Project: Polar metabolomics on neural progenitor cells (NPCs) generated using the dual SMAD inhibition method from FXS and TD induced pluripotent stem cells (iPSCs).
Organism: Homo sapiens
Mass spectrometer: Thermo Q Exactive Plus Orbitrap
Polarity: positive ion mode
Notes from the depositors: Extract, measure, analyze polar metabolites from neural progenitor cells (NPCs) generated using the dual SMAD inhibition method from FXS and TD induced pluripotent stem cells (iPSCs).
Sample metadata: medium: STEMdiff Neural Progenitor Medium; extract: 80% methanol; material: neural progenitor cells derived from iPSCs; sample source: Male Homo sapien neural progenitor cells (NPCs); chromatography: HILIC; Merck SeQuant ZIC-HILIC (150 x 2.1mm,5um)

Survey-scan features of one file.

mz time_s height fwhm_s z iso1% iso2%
421.111 520 7.2e5 13 - - -
206.055 522 7.1e6 21 - - -
381.103 522 9.1e5 11 - - -
184.073 523 1.1e9 14 1 6 1
176.055 523 4.3e6 8 1 8 -
185.071 523 4.1e6 14 - - -
125.000 523 3.7e6 14 - - -
98.985 523 1.5e6 16 - - -
158.045 523 1.5e6 8 - - -
582.210 523 8.5e5 14 - - -
367.139 525 1.2e8 13 1 10 2
134.045 525 4.1e6 8 1 9 -
550.205 525 3.2e6 10 1 17 -
389.121 525 2.5e6 16 - - -
104.107 525 1.7e6 13 - - -
182.866 525 1.1e6 13 - - -
185.292 525 1.1e6 14 - - -
184.091 526 8.0e5 13 - - -
139.123 526 7.1e5 92 - - -
162.076 527 2.7e6 10 - - -
88.040 527 1.1e6 17 - - -
144.066 527 7.9e5 13 - - -
182.864 527 7.4e5 18 - - -
134.045 529 5.2e6 7 1 7 -
427.106 529 4.7e6 16 1 15 -
378.124 529 8.0e5 14 2 35 -
184.047 530 1.1e6 8 - - -
395.161 533 8.1e5 23 - - -
88.076 536 2.7e6 13 - - -
111.092 536 1.2e6 27 - - -
74.097 537 4.8e6 18 - - -
123.040 537 1.2e6 35 1 15 -
428.036 539 2.8e6 11 1 11 2
310.113 539 8.5e5 10 - - -
395.109 542 3.2e6 10 1 9 -
132.077 542 3.0e6 6 - - -
489.114 542 1.5e6 11 1 15 -
86.097 542 1.3e6 30 - - -
234.025 542 8.1e5 14 - - -
216.014 543 9.0e5 13 - - -
212.043 544 5.0e7 10 1 4 1
423.079 544 6.7e6 9 1 9 2
245.113 544 1.7e6 11 1 14 -
290.020 544 9.6e5 11 - - -
204.087 546 5.5e6 11 1 8 -
192.032 546 5.3e6 14 1 8 5
608.089 546 4.5e6 13 1 21 6
138.055 546 2.4e6 11 1 9 -
405.009 546 8.5e5 13 - - -
819.124 546 7.2e5 10 1 22 -
422.036 546 7.1e5 11 1 12 -
146.027 547 1.6e6 16 1 7 -
144.066 549 7.9e5 13 1 9 -
282.118 549 7.7e5 11 1 18 -
114.066 550 1.4e6 17 - - -
630.071 550 8.7e5 11 1 22 -
113.108 552 2.3e6 34 - - -
115.123 552 9.9e5 20 - - -
330.073 556 8.2e5 9 1 7 -
156.077 557 7.4e6 14 1 8 -
231.097 557 1.5e6 13 1 11 -
146.165 557 7.2e5 10 - - -
164.008 559 1.9e6 13 1 2 -
110.072 559 1.6e6 17 1 6 -
277.139 559 6.9e5 9 1 11 -
305.027 560 1.3e6 10 - - -
424.064 560 1.2e6 9 1 6 -
283.045 562 6.0e6 9 1 4 2
142.026 563 1.7e7 16 1 2 1
104.107 566 6.4e6 24 - - -
502.945 566 8.0e5 7 - - -
459.903 567 1.7e6 10 1 8 -
204.087 567 9.3e5 13 1 8 -
98.985 570 9.4e5 10 - - -
416.860 572 2.9e6 13 1 4 2
336.894 572 1.4e6 17 1 5 -
335.074 573 2.2e6 10 1 12 3
438.842 573 8.7e5 17 1 5 -
74.097 576 4.8e6 21 - - -
268.103 576 8.4e5 16 1 8 -
223.075 579 1.2e7 13 1 7 5
88.022 579 9.7e5 38 - - -
319.072 580 7.5e5 10 - - -
245.056 580 7.2e5 13 - - -
104.107 583 1.3e7 4 - - -
324.059 583 1.2e6 10 1 10 -
447.067 584 1.5e6 10 1 10 -
310.113 586 1.0e6 10 1 14 -
131.118 587 8.7e6 20 1 7 -
114.092 587 3.3e6 21 1 6 -
113.108 587 2.3e6 23 - - -
104.107 589 1.8e7 13 1 6 -
220.009 591 1.1e6 11 - - -
198.027 593 1.8e7 10 1 3 1
395.047 593 7.2e5 9 - - -
508.003 596 8.4e6 13 1 13 3
529.970 596 1.6e6 13 1 22 15
570.999 596 8.2e5 13 1 25 14
405.009 597 3.9e6 13 1 9 3
422.036 597 2.0e6 13 1 10 3
584.089 597 1.3e6 13 1 18 9
136.062 597 1.1e6 34 1 5 -
74.097 599 4.6e6 11 - - -
213.098 599 8.1e5 85 - - -
265.112 601 8.6e6 30 1 13 5
291.130 601 4.4e6 10 1 11 2
88.076 603 3.1e6 155 - - -
122.072 604 2.2e6 33 - - -
115.123 604 9.7e5 51 - - -
144.048 604 7.9e5 30 1 7 -
139.123 604 7.7e5 53 - - -
100.112 606 8.8e5 200 - - -
205.155 606 7.1e5 14 1 9 -
123.041 610 9.0e5 41 - - -
84.045 613 1.4e6 9 1 6 -
287.087 616 9.0e5 11 1 14 -
305.098 617 3.2e7 10 1 12 2
350.155 617 2.5e7 13 1 14 2
148.060 617 1.0e7 13 1 6 -
327.080 617 7.6e6 11 1 12 3
631.170 617 2.1e6 9 1 24 6
343.054 617 1.3e6 13 1 13 7
74.097 619 5.0e6 21 - - -
87.045 621 1.4e6 119 - - -
336.140 627 8.8e5 10 1 14 -
242.642 629 1.2e6 16 2 23 -
142.948 630 6.8e5 24 - - -
709.934 633 7.8e5 17 - - -
710.077 633 7.0e5 19 - - -
238.038 636 9.2e5 10 1 6 -
74.097 640 4.9e6 17 - - -
203.150 642 1.9e6 17 1 8 -
110.072 643 7.3e5 188 - - -
156.077 644 2.6e6 22 - - -
277.103 644 9.2e5 10 1 11 -
613.159 646 2.1e7 11 1 26 9
635.141 646 2.5e6 13 1 26 10
307.083 647 3.4e6 11 2 25 -
263.087 650 9.7e5 13 1 14 -
249.071 652 3.0e6 10 1 8 -
502.002 656 1.0e6 11 1 10 -
484.975 657 1.7e6 13 1 10 4
100.112 659 1.2e6 128 - - -
215.016 663 1.5e6 10 1 6 -
322.992 667 1.9e6 16 1 7 -
362.985 667 1.0e6 17 1 7 -
341.003 667 6.6e5 17 1 10 -
306.093 682 8.7e5 10 1 11 -
189.160 683 4.5e6 17 1 9 -
116.071 693 2.0e6 32 - - -
133.097 693 1.2e6 20 1 7 -
424.102 695 9.2e5 10 1 15 -
142.948 703 6.6e5 81 - - -
130.159 728 2.5e6 214 - - -
131.118 728 1.1e6 89 - - -
325.160 741 1.3e6 23 1 14 -
137.071 742 4.2e7 24 1 0 -
138.074 742 3.2e6 24 1 3 -
131.118 742 1.1e6 14 - - -
251.160 742 6.4e5 19 - - -
87.045 748 1.4e6 9 - - -
131.118 749 1.0e6 16 - - -
88.076 751 3.4e6 68 - - -
74.097 752 6.2e6 43 - - -
100.112 752 9.5e5 43 - - -
322.076 755 3.5e7 10 1 12 2
367.134 755 2.0e7 10 1 14 3
344.058 755 1.7e7 11 1 11 2
665.128 755 4.2e6 10 1 24 7
304.066 755 3.3e6 10 1 13 2
246.181 755 3.2e6 20 1 12 -
360.032 755 2.3e6 11 1 12 6
276.071 755 9.7e5 10 1 12 -
286.055 755 8.7e5 10 1 13 -
468.182 757 8.4e5 11 1 21 -
147.113 759 1.2e7 21 1 6 -
130.086 759 6.3e6 21 1 7 -
84.081 759 2.3e6 14 1 7 -
131.086 761 1.5e6 411 - - -
74.097 764 6.1e6 10 - - -
131.118 772 1.1e6 26 - - -
74.097 782 6.1e6 20 - - -
158.092 787 6.5e5 29 - - -
175.119 788 7.9e7 30 1 7 -
197.101 790 1.3e6 24 1 8 -
176.116 790 1.2e6 30 1 7 -
100.112 790 9.2e5 16 - - -
219.109 790 8.8e5 21 - - -
111.092 791 8.6e5 16 - - -
74.097 794 6.4e6 9 - - -
130.159 802 2.8e6 34 - - -
88.076 804 3.4e6 52 - - -
74.097 815 6.6e6 19 - - -
88.076 821 3.2e6 22 - - -
74.097 841 6.5e6 19 - - -
74.097 860 6.3e6 17 - - -
88.076 860 3.2e6 16 - - -
74.097 867 5.9e6 7 - - -
74.097 891 7.3e6 6 - - -
74.097 894 6.6e6 9 - - -
88.076 899 3.4e6 36 - - -
74.097 908 7.5e6 16 - - -
88.076 908 3.3e6 10 - - -
88.076 920 3.3e6 10 - - -
74.097 921 7.3e6 22 - - -
88.076 930 3.5e6 9 - - -
74.097 937 8.2e6 10 - - -
88.076 937 3.4e6 6 - - -
74.097 959 7.4e6 17 - - -
